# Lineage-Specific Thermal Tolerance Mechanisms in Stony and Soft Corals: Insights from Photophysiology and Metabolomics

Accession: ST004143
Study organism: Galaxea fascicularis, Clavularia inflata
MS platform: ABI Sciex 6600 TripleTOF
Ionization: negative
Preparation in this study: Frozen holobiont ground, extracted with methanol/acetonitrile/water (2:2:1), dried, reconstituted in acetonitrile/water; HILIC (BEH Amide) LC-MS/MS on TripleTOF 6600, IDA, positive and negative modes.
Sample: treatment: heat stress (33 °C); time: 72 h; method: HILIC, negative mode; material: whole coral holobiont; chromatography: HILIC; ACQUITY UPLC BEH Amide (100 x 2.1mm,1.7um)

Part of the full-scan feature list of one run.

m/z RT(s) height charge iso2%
335.044 21 2.3e3 - -
439.459 21 2.5e4 1 -
450.976 21 2.2e4 - -
383.941 21 2.1e4 - -
404.995 21 2.1e4 - -
413.891 21 2.0e4 - -
388.113 21 1.9e4 2 -
394.944 21 1.8e4 - -
385.020 21 1.7e4 - -
386.020 21 1.7e4 - -
373.473 21 1.7e4 - -
351.995 21 1.6e4 - -
352.995 21 1.6e4 - -
411.428 21 1.6e4 - -
471.848 21 1.5e4 - -
712.971 21 1.4e4 - -
405.965 21 1.4e4 - -
390.453 21 1.4e4 - -
449.977 21 1.4e4 - -
114.935 21 1.3e4 - -
714.969 21 1.3e4 - -
415.888 21 1.3e4 - -
387.114 21 1.2e4 - -
394.447 21 1.2e4 - -
357.988 21 1.2e4 - -
387.015 21 1.1e4 - -
387.986 21 1.1e4 - -
794.973 21 1.1e4 1 80
423.944 21 1.1e4 - -
654.953 21 1.1e4 - -
389.111 21 1.1e4 - -
531.195 21 1.1e4 - -
652.956 21 1.0e4 - -
284.067 21 1.0e4 - -
702.949 21 9.5e3 1 105
746.933 21 9.2e3 - -
388.986 21 8.9e3 - -
384.020 21 8.8e3 - -
748.928 21 8.8e3 - -
350.995 21 8.6e3 - -
